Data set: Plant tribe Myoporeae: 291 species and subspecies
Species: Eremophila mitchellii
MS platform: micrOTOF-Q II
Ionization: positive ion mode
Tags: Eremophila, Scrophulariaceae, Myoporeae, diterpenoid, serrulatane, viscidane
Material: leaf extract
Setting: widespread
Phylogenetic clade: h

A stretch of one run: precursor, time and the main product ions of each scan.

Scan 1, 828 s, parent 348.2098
> 269.1877 100
> 313.1817 54
> 331.1866 38
> 213.1279 33
> 270.1958 24
> 295.1705 17
> 199.1104 12
> 314.1949 12
> 225.1300 11
> 239.1406 11
> 253.1513 10
> 239.1020 10
> 185.1045 9
> 187.0732 9
> 253.1228 9
> 332.2130 9
> 229.1161 9
> 255.1367 9
> 171.0836 8
> 271.1274 8
> 285.1815 8
> 201.0947 8

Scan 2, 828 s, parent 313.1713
> 213.1281 100
> 185.0954 86
> 171.0798 86
> 159.0804 80
> 187.0744 67
> 199.1127 67
> 225.1255 50
> 211.1098 47
> 145.0635 43
> 269.1922 43
> 215.0712 42
> 227.1416 40
> 173.0921 37
> 189.0875 32
> 197.0947 32
> 253.1566 31
> 215.1054 29
> 229.0904 28
> 161.0943 28
> 157.0740 27
> 199.0725 27
> 160.0882 25

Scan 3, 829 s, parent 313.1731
> 213.1286 100
> 171.0814 94
> 185.0991 79
> 211.1121 72
> 187.0750 67
> 269.1852 67
> 159.0811 63
> 239.1406 51
> 199.1113 46
> 189.0880 46
> 225.1262 43
> 227.1409 43
> 201.1227 41
> 201.0595 41
> 215.0716 39
> 173.0924 38
> 215.1047 36
> 229.0910 31
> 69.0695 31
> 81.0688 30
> 161.0946 30
> 145.0665 30

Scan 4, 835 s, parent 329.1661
> 109.1010 100
> 245.1144 39
> 191.0680 20
> 67.0547 18
> 269.1843 17
> 205.0842 16
> 213.1340 15
> 257.1243 13
> 313.1806 11
> 145.0594 11
> 231.1214 11
> 173.0928 11
> 203.0703 10
> 187.0755 10
> 269.2319 10
> 215.0806 9
> 246.1158 8
> 283.1601 7
> 171.0745 7
> 199.1574 7
> 159.0784 7
> 201.0540 7

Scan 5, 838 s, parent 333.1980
> 109.1021 100
> 215.1436 70
> 315.1956 62
> 271.2046 49
> 189.0876 20
> 110.1036 18
> 205.0821 17
> 217.0797 17
> 316.2011 16
> 161.0960 16
> 203.0697 15
> 187.1061 15
> 159.0810 14
> 231.0955 14
> 219.1029 14
> 229.1580 13
> 187.0749 12
> 201.1289 12
> 206.0918 12
> 145.0630 11
> 239.1042 10
> 147.0780 10

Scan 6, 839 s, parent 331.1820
> 109.1007 100
> 215.1418 21
> 315.1959 15
> 205.0894 15
> 67.0543 13
> 313.1827 11
> 271.2021 11
> 110.1054 10
> 229.0866 10
> 201.1246 9
> 245.1214 8
> 243.1029 8
> 187.0711 8
> 159.0778 8
> 257.1132 7
> 145.0677 7
> 161.0944 7
> 187.1098 6
> 81.0716 6
> 203.0702 6
> 173.0963 6
> 217.0847 6

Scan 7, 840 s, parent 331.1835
> 109.1012 100
> 67.0544 20
> 205.0846 18
> 229.0867 16
> 215.1431 14
> 110.1042 14
> 187.0752 12
> 159.0787 12
> 313.1787 11
> 243.0993 10
> 271.2068 9
> 315.1964 9
> 257.1190 8
> 245.1157 8
> 81.0688 7
> 83.0847 7
> 201.1273 7
> 230.0948 6
> 231.1042 6
> 261.1114 6
> 229.1582 5
> 201.0943 5

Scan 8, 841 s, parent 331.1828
> 109.1008 100
> 205.0846 17
> 67.0542 13
> 187.0748 13
> 313.1815 12
> 159.0801 9
> 229.0877 9
> 81.0690 8
> 110.1038 8
> 217.0857 7
> 231.1034 6
> 243.1002 6
> 315.1927 5
> 83.0844 5
> 225.0942 5
> 211.1071 5
> 201.1228 5
> 245.1178 4
> 230.0937 4
> 215.1416 4
> 239.1073 4
> 271.2028 4

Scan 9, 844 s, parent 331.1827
> 109.1009 100
> 205.0864 18
> 313.1819 13
> 67.0547 13
> 229.0882 12
> 243.1015 10
> 217.0829 9
> 110.1049 8
> 187.0775 8
> 159.0795 8
> 231.0992 7
> 261.1093 6
> 81.0693 5
> 225.0947 5
> 228.0780 5
> 83.0855 4
> 95.0857 4
> 69.0698 4
> 211.1144 4
> 145.0644 4
> 230.0994 3
> 197.0947 3

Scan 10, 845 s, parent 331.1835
> 109.1014 100
> 313.1817 17
> 67.0541 17
> 205.0869 16
> 187.0744 12
> 331.1876 10
> 229.0864 10
> 110.1055 9
> 217.0846 9
> 243.0997 7
> 239.1062 6
> 159.0798 6
> 261.1093 5
> 81.0701 5
> 231.1012 5
> 228.0727 5
> 247.0958 4
> 211.1066 4
> 230.0921 4
> 69.0697 4
> 199.0741 4
> 301.1777 3

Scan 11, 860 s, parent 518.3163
> 184.0745 100
> 104.1080 71
> 185.0811 10
> 105.1063 6
> 425.2332 6
> 335.2580 5
> 500.3667 5

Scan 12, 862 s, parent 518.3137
> 184.0736 100
> 104.1076 60
> 518.3212 45
> 500.3140 8
> 105.1099 7
> 258.1081 5
> 86.0952 4
> 228.1945 3
> 185.0728 3

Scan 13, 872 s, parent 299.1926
> 243.1366 100
> 225.1274 80
> 175.0747 78
> 187.0740 77
> 143.0849 71
> 131.0852 54
> 201.0909 45
> 215.1055 40
> 145.1002 36
> 157.1000 33
> 203.1067 30
> 69.0697 27
> 189.0910 26
> 117.0699 26
> 129.0713 22
> 229.1244 20
> 226.1291 20
> 173.0603 19
> 199.1483 17
> 244.1443 16
> 161.0585 14
> 91.0548 14

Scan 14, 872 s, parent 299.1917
> 243.1376 100
> 225.1287 79
> 143.0873 57
> 131.0857 56
> 175.0765 56
> 187.0748 54
> 215.1072 38
> 129.0686 32
> 145.1018 31
> 201.0910 31
> 69.0694 30
> 203.1057 24
> 117.0694 24
> 226.1323 23
> 189.0927 21
> 157.1008 19
> 161.0598 17
> 244.1408 16
> 199.1502 15
> 159.1167 14
> 171.1158 13
> 144.0882 13

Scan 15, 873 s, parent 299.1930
> 243.1380 100
> 225.1283 100
> 143.0855 81
> 131.0849 69
> 187.0760 62
> 175.0770 61
> 145.0997 44
> 201.0905 43
> 215.1081 39
> 203.1063 39
> 117.0693 36
> 189.0943 35
> 157.0990 32
> 69.0695 29
> 129.0673 27
> 199.1481 26
> 173.0566 24
> 229.1195 23
> 244.1422 20
> 161.0582 19
> 226.1333 14
> 144.0884 14

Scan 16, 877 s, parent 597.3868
> 561.3718 100
> 189.0912 90
> 562.3712 42
> 579.3807 36
> 173.0948 28
> 151.1498 27
> 203.1048 24
> 109.0978 19
> 563.3965 19
> 187.0756 19
> 145.0989 18
> 580.3808 18
> 381.2926 18
> 95.0841 18
> 519.3262 17
> 137.1321 17
> 361.2570 16
> 347.2413 16
> 279.1739 15
> 213.1270 15
> 175.0725 14
> 229.1256 14

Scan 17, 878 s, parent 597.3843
> 561.3727 100
> 189.0926 63
> 562.3715 37
> 579.3805 37
> 173.0963 25
> 175.0768 24
> 197.0990 20
> 109.0992 18
> 381.2786 16
> 203.1078 14
> 580.3848 13
> 95.0862 13
> 151.1487 12
> 190.0994 12
> 187.0743 11
> 519.3254 10
> 81.0693 9
> 347.2366 9
> 389.2780 8
> 217.1220 8
> 299.1992 8
> 563.3595 8

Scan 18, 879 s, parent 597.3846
> 561.3707 100
> 189.0914 79
> 562.3752 49
> 579.3823 37
> 173.0971 31
> 151.1462 29
> 197.0986 24
> 175.0741 21
> 187.0755 17
> 299.1967 16
> 109.1018 16
> 95.0859 16
> 203.1088 15
> 580.3792 14
> 165.1636 13
> 277.1528 12
> 361.2563 12
> 137.1341 12
> 145.0986 12
> 215.1143 12
> 279.1774 10
> 363.2612 10

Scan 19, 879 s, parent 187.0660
> 128.0618 100
> 143.0837 26
> 117.0728 22
> 115.0544 18
> 169.0738 14
> 91.0579 12
> 155.0599 10
> 129.0664 9
> 145.1003 9
> 141.0654 9
> 105.0706 8
> 142.0775 8
> 159.0757 6
> 116.0658 6
> 130.0766 6

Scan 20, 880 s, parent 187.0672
> 128.0618 100
> 117.0689 22
> 143.0876 19
> 91.0542 19
> 141.0728 16
> 130.0750 13
> 115.0564 11
> 145.0993 10
> 105.0740 9
> 129.0691 7
> 142.0766 7
> 155.0613 7
> 169.0675 6
> 171.0804 6
> 116.0646 6
> 127.0539 5
> 145.0630 4

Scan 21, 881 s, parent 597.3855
> 561.3737 100
> 189.0904 81
> 562.3741 46
> 187.0735 32
> 579.3837 29
> 173.0963 29
> 197.0955 29
> 123.1142 26
> 203.1049 26
> 151.1478 23
> 580.3833 22
> 137.1317 20
> 190.0952 16
> 229.1260 15
> 361.2491 15
> 381.2835 15
> 243.1413 15
> 201.0925 14
> 347.2365 14
> 175.0745 13
> 543.3675 13
> 95.0867 12

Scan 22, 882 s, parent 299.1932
> 143.0861 100
> 131.0851 87
> 187.0755 70
> 175.0751 69
> 243.1377 67
> 201.0910 64
> 215.1061 57
> 129.0678 49
> 145.1009 46
> 189.0907 41
> 69.0692 35
> 225.1285 32
> 173.0589 31
> 117.0699 26
> 157.0978 22
> 203.1086 20
> 161.0594 17
> 128.0642 17
> 144.0892 17
> 132.0885 16
> 169.0640 16
> 176.0810 15

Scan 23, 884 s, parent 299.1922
> 243.1374 100
> 131.0861 86
> 143.0855 81
> 175.0756 74
> 225.1281 63
> 187.0755 62
> 201.0907 39
> 117.0679 37
> 215.1085 36
> 145.1003 35
> 189.0899 33
> 129.0702 32
> 69.0701 29
> 157.1009 29
> 173.0604 19
> 244.1429 18
> 203.1051 17
> 226.1302 17
> 199.1496 15
> 161.0590 13
> 176.0764 11
> 159.1149 11

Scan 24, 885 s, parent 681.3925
> 663.3857 100
> 331.1940 75
> 664.3964 47
> 313.1800 44
> 349.2030 36
> 297.1806 28
> 315.1930 28
> 332.1949 19
> 665.3920 17
> 664.5061 14
> 645.3707 12
> 191.0717 12
> 314.1835 10
> 259.1418 8
> 227.1370 8
> 647.3860 8
> 269.1876 7
> 646.3622 7
> 316.1923 7
> 203.0735 7
> 298.1858 6
> 333.1987 6

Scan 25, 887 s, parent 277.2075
> 93.0702 100
> 79.0534 51
> 107.0849 42
> 121.1019 35
> 67.0530 30
> 81.0706 29
> 95.0856 28
> 135.1163 25
> 91.0544 17
> 77.0388 14
> 119.0873 11
> 133.0994 10
> 105.0707 10
> 109.1000 9
> 147.1181 7
> 84.0831 6
> 80.0578 5
> 149.1312 5
> 92.0568 5
> 108.0871 4
> 143.0879 4
> 145.1003 4

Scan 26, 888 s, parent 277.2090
> 93.0711 100
> 79.0532 81
> 107.0853 53
> 121.1021 44
> 81.0704 37
> 135.1165 36
> 67.0538 35
> 105.0691 26
> 77.0395 24
> 95.0859 22
> 91.0560 21
> 109.1009 16
> 149.1369 14
> 119.0847 12
> 94.0720 11
> 105.0434 9
> 133.0997 9
> 69.0709 8
> 83.0855 8
> 123.1106 7
> 181.1443 6
> 159.1159 6

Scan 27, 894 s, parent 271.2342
> 95.0858 100
> 107.0858 82
> 109.1011 67
> 81.0700 67
> 119.0851 64
> 93.0698 58
> 121.1023 58
> 105.0706 56
> 133.1019 49
> 145.1020 47
> 147.1181 44
> 159.1174 44
> 135.1167 42
> 161.1329 39
> 69.0695 39
> 215.1800 38
> 187.1485 37
> 123.1165 37
> 201.1639 35
> 149.1327 31
> 163.1483 30
> 173.1335 29

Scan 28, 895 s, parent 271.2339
> 95.0860 100
> 107.0855 77
> 121.1017 68
> 109.1014 68
> 119.0849 63
> 81.0699 58
> 93.0705 55
> 105.0705 55
> 133.0994 46
> 147.1179 44
> 145.1014 43
> 159.1174 41
> 215.1806 38
> 187.1486 38
> 123.1159 37
> 161.1312 36
> 173.1318 34
> 69.0696 33
> 149.1328 31
> 135.1186 30
> 163.1484 30
> 175.1468 28

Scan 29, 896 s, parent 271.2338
> 95.0855 100
> 81.0700 77
> 109.1011 76
> 105.0694 75
> 107.0859 75
> 121.1013 73
> 119.0853 65
> 147.1176 53
> 145.1013 50
> 93.0703 48
> 133.1019 45
> 159.1168 45
> 187.1476 41
> 215.1794 41
> 123.1165 41
> 173.1327 37
> 201.1646 36
> 161.1320 35
> 69.0698 35
> 163.1477 34
> 135.1181 34
> 175.1479 32

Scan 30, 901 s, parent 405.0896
> 105.0338 100
> 390.0773 24
> 106.0355 16
> 391.0658 8
> 402.0245 5

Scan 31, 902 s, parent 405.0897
> 105.0335 100
> 390.0793 13
> 77.0401 10
> 391.0962 6
> 106.0393 4
> 326.7762 4
> 121.8353 4

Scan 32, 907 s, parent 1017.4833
> 315.1958 100
> 191.0702 52
> 316.2000 32
> 195.0620 29
> 205.0858 24
> 491.2370 13
> 219.0976 13
> 177.0521 12
> 313.1317 7
> 203.0861 7
> 473.2388 7
> 492.2504 7
> 706.7484 5
> 217.1030 5
> 219.1407 5
> 259.1354 5
> 192.0726 5
> 196.0733 4
> 123.1183 4
> 317.1998 4
> 295.1253 4

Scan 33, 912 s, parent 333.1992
> 109.1014 100
> 207.1011 41
> 231.0993 36
> 67.0532 23
> 189.0880 23
> 315.1974 22
> 110.1052 11
> 145.1001 11
> 191.1114 9
> 199.1070 9
> 143.0813 8
> 241.1111 8
> 243.1346 7
> 147.0792 7
> 95.0813 7
> 69.0702 7
> 232.1174 7
> 161.0932 7
> 203.1098 7
> 173.0941 7
> 233.1254 6
> 205.0881 6

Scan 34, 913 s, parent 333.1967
> 109.1003 100
> 207.1012 33
> 231.1057 18
> 189.0955 14
> 315.1930 13
> 67.0535 12
> 159.0801 11
> 245.1146 9
> 69.0728 9
> 145.1046 8
> 110.1034 8
> 164.1187 8
> 199.1084 8
> 215.1051 8
> 213.1593 8
> 205.0869 7
> 203.1116 7
> 171.0818 6
> 232.1038 6
> 217.1183 6
> 177.0924 6
> 185.1141 6

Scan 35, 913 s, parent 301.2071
> 177.0920 100
> 147.0812 78
> 159.0804 61
> 215.1429 39
> 173.0944 34
> 189.0921 28
> 199.1081 27
> 69.0691 25
> 161.0959 24
> 131.0856 24
> 187.0740 23
> 191.1042 22
> 283.2023 21
> 227.1432 19
> 129.0702 19
> 171.0788 18
> 175.0740 17
> 201.1248 17
> 83.0859 17
> 175.1103 16
> 143.0879 15
> 187.1183 15

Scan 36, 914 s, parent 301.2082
> 177.0911 100
> 147.0809 63
> 159.0803 53
> 215.1473 36
> 187.1109 29
> 173.0981 29
> 69.0698 27
> 171.0809 23
> 175.0735 23
> 203.1053 22
> 189.0889 22
> 213.1248 22
> 176.0815 18
> 131.0875 17
> 199.1126 16
> 191.1077 16
> 161.0969 15
> 227.1412 15
> 143.0868 14
> 217.1213 14
> 283.2006 14
> 201.1243 12

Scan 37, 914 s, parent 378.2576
> 177.0913 100
> 283.2086 41
> 227.1408 25
> 175.1122 20
> 159.0808 20
> 178.0930 17
> 147.0786 17
> 185.0935 15
> 284.2049 12
> 376.2646 12
> 215.1400 11
> 213.1298 10
> 187.1130 10
> 201.1283 8
> 241.1598 7
> 301.2185 7
> 217.1307 6
> 161.0975 6
> 245.1511 6
> 160.0780 6
> 191.0959 6
> 271.2052 6

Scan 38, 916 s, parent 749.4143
> 315.1953 100
> 191.0710 71
> 205.0855 25
> 316.1995 22
> 297.1846 14
> 219.1009 13
> 192.0724 13
> 203.0717 12
> 259.1323 12
> 123.1168 9
> 231.0985 5
> 245.1159 4
> 298.1855 4
> 233.1134 3
> 206.0941 3
> 217.0884 3
> 375.2170 2
> 357.2141 2

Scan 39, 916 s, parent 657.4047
> 473.2692 100
> 283.2052 68
> 597.3927 62
> 474.2687 36
> 598.4037 32
> 284.2091 19
> 191.0673 19
> 599.4006 14
> 600.9666 13
> 455.2590 12
> 657.4055 12
> 227.1494 10
> 159.0817 9
> 241.1610 8
> 161.0940 7
> 351.2630 7
> 475.2767 7
> 579.3776 7
> 269.1945 7
> 228.1390 6
> 447.2558 6
> 257.1137 6

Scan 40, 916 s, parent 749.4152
> 315.1953 100
> 191.0706 66
> 205.0860 19
> 316.1989 18
> 259.1338 12
> 297.1848 11
> 219.1009 11
> 192.0740 7
> 203.0705 6
> 123.1174 5
> 231.1017 4
> 245.1172 4
> 217.0857 3
> 206.0904 3
> 317.2034 2
> 375.2172 2

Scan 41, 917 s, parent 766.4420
> 392.2434 100
> 315.1961 98
> 191.0702 71
> 393.2469 23
> 316.1996 19
> 205.0846 13
> 123.1155 9
> 192.0784 9
> 219.1015 8
> 259.1344 6
> 203.0721 4
> 375.2134 3
> 231.0978 3
> 394.2479 3
> 317.2064 3
> 124.1189 2
> 245.1317 2

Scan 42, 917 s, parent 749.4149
> 315.1952 100
> 191.0705 68
> 316.1984 21
> 205.0856 19
> 259.1326 12
> 219.1008 10
> 297.1844 9
> 192.0735 7
> 203.0700 7
> 123.1174 5
> 231.1017 4
> 245.1168 3
> 217.0842 3
> 206.0891 3
> 317.2022 2

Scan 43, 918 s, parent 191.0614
> 91.0547 100
> 107.0500 74
> 173.0616 54
> 145.0648 42
> 132.0547 41
> 117.0716 35
> 119.0864 32
> 115.0527 31
> 147.0818 30
> 128.0615 24
> 131.0507 20
> 105.0681 19
> 129.0694 18
> 103.0501 14
> 146.0701 13
> 191.0645 13
> 133.0595 12
> 155.0568 9
> 118.0716 8
> 145.1005 7
> 108.0521 7
> 158.0576 7

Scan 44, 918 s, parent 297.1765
> 161.0935 100
> 227.1423 78
> 269.1804 69
> 213.1352 55
> 171.0841 53
> 254.1653 53
> 175.0727 51
> 169.0990 48
> 187.1081 47
> 131.0484 46
> 143.0802 41
> 216.1188 41
> 241.1171 40
> 157.0654 39
> 173.1270 39
> 199.1116 38
> 214.1394 38
> 147.0793 36
> 69.0686 34
> 252.2101 34
> 279.1997 34
> 227.1006 32

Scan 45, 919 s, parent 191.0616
> 107.0498 100
> 91.0556 75
> 132.0576 55
> 173.0606 47
> 145.0658 46
> 147.0807 36
> 128.0585 36
> 115.0552 35
> 117.0678 35
> 119.0861 26
> 105.0674 25
> 79.0541 22
> 77.0366 14
> 129.0670 12
> 146.0702 11
> 103.0556 10
> 92.0555 9
> 81.0688 8
> 151.0516 8
> 157.0750 7
> 119.0462 7
> 158.0325 7

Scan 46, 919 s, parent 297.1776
> 297.1814 100
> 187.0763 12
> 185.0963 12
> 213.1181 11
> 269.1924 11
> 143.0825 10
> 226.1539 9
> 161.0940 8
> 159.1213 7
> 175.1132 7
> 254.1676 7
> 121.1059 6
> 213.1567 6
> 255.1496 6
> 159.0822 6
> 227.1443 6
> 171.0833 6
> 199.1090 5
> 201.0828 5
> 239.1466 5
> 215.1080 5
> 225.1264 5

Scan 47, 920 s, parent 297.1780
> 185.0930 100
> 199.1120 83
> 254.1604 83
> 215.1171 73
> 81.0691 61
> 171.0792 60
> 241.1208 58
> 131.0463 56
> 227.1388 54
> 143.0810 51
> 161.0962 51
> 213.1295 49
> 215.0816 40
> 175.0813 35
> 198.0999 34
> 187.1222 33
> 214.1225 31
> 131.0817 30
> 201.0848 30
> 186.0970 28
> 155.0426 27
> 194.0972 26

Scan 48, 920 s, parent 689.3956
> 315.1949 100
> 297.1862 50
> 191.0709 48
> 317.2119 35
> 316.2016 18
> 205.0875 17
> 298.1877 17
> 259.1320 12
> 192.0755 11
> 203.0673 10
> 219.1048 8
> 318.2135 5
> 217.0823 4
> 231.1008 4
> 245.1193 4
> 220.1016 3
> 299.1940 2
> 206.1180 2
> 271.2020 2
> 206.0862 2
> 273.1440 2
> 315.3395 2

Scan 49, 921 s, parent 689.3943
> 315.1960 100
> 297.1851 55
> 191.0709 50
> 317.2103 33
> 316.1962 23
> 205.0867 15
> 259.1297 11
> 298.1846 10
> 219.1069 6
> 123.1160 5
> 231.1055 5
> 203.0726 4
> 299.1890 4
> 192.0732 4
> 318.2041 3
> 245.1194 3
> 111.1114 3
> 260.1348 3
> 233.1202 2
> 273.1478 2
> 271.2142 2
> 125.1316 2

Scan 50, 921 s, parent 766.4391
> 315.1961 100
> 392.2428 91
> 191.0703 74
> 316.1979 24
> 393.2459 22
> 205.0858 16
> 192.0752 12
> 123.1174 7
> 259.1320 6
> 219.1027 6
> 203.0694 5
> 375.2137 5
> 317.2056 4
> 231.1047 3
> 245.1136 3
> 394.2418 3
> 124.1196 2
> 297.1791 2
> 206.0864 2
> 260.1320 2

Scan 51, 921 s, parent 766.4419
> 315.1951 100
> 392.2439 82
> 191.0704 74
> 393.2457 23
> 316.1985 21
> 205.0839 17
> 123.1168 10
> 259.1334 7
> 203.0686 6
> 192.0759 6
> 219.1008 6
> 375.2178 4
> 317.1984 3
> 206.0910 3
> 260.1370 3
> 231.1045 2
> 245.1205 2
> 394.2517 2

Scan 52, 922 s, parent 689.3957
> 315.1956 100
> 297.1861 66
> 191.0706 63
> 317.2082 30
> 316.1975 28
> 205.0879 16
> 298.1895 13
> 259.1362 13
> 219.1022 12
> 203.0681 11
> 192.0735 7
> 245.1226 5
> 111.1207 4
> 593.3616 4
> 123.1214 4
> 260.1321 4
> 231.0975 3
> 612.4341 3
> 125.1327 3
> 422.8546 3
> 227.1294 3
> 271.2176 3

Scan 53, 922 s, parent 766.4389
> 392.2435 100
> 315.1957 97
> 191.0708 75
> 393.2455 28
> 316.1956 24
> 205.0865 16
> 219.1021 9
> 192.0755 7
> 123.1170 7
> 259.1322 7
> 203.0710 5
> 245.1155 4
> 375.2127 4
> 317.1982 3
> 231.1016 3

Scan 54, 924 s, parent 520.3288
> 184.0727 100
> 104.1073 69
> 185.0743 7
> 105.1106 7
> 502.3314 5
> 86.1014 4
> 185.1096 3
> 503.3503 3
> 258.1095 3
> 186.0889 3
> 114.9438 3
> 337.2732 2

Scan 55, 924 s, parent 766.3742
> 315.1951 100
> 392.2434 92
> 191.0702 63
> 316.1996 24
> 393.2470 20
> 205.0833 14
> 259.1351 9
> 219.1019 9
> 192.0726 9
> 123.1159 7
> 203.0693 6
> 245.1125 4
> 231.0979 3
> 375.2065 3
> 394.2643 3
> 206.0924 3

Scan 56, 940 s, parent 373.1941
> 109.1018 100
> 313.1797 40
> 205.0837 30
> 243.0983 21
> 187.0761 17
> 229.0855 17
> 231.1002 17
> 314.1850 14
> 67.0541 13
> 217.0786 11
> 110.1047 10
> 81.0674 9
> 121.0981 9
> 211.1040 8
> 230.0936 8
> 239.1094 8
> 191.0740 7
> 173.1084 7
> 203.0697 7
> 232.1181 7
> 244.1261 6
> 69.0669 6

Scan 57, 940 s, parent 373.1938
> 109.1010 100
> 313.1818 31
> 205.0842 30
> 229.0858 22
> 231.1010 18
> 314.1859 15
> 67.0535 14
> 243.1007 13
> 191.0664 12
> 110.1029 10
> 121.0642 8
> 201.0842 8
> 232.1074 8
> 187.0792 7
> 230.0914 7
> 83.0928 6
> 171.0788 6
> 83.0118 6
> 223.0952 6
> 175.0746 6
> 69.0741 5
> 203.1026 5

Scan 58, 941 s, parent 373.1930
> 109.1007 100
> 313.1814 31
> 205.0877 22
> 231.1035 21
> 243.1030 18
> 229.0883 17
> 314.1850 15
> 110.1036 11
> 67.0545 8
> 121.1013 7
> 187.0761 7
> 185.0994 7
> 69.0695 7
> 223.0966 7
> 239.1041 7
> 159.0838 6
> 230.0912 6
> 157.0995 5
> 107.0855 5
> 271.1354 5
> 215.0765 5
> 95.0828 5

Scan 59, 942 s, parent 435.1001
> 435.1041 100
> 105.0335 56
> 420.0835 9
> 297.1763 7
> 421.0724 6
> 227.1080 5
> 241.1230 4
> 330.0587 4

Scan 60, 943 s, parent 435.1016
> 105.0337 100
> 106.0352 11
> 420.0888 7
> 297.1833 6
> 77.0448 6
> 137.0637 5
> 341.0368 5
> 227.1143 5
> 419.0945 5
> 211.1087 4
> 228.1317 4
> 298.2088 3

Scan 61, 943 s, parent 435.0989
> 105.0340 100
> 106.0369 12
> 420.0800 9
> 77.0369 6
> 421.0835 4
> 297.1788 4
> 395.1893 3
> 299.0518 3
> 313.2230 3
> 151.0688 3

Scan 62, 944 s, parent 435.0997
> 105.0334 100
> 420.0910 9
> 106.0392 6
> 77.0370 4
> 421.0916 3

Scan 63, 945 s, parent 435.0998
> 105.0332 100
> 106.0384 12
> 77.0379 7
> 420.0878 6
> 297.2164 2
> 419.0675 2
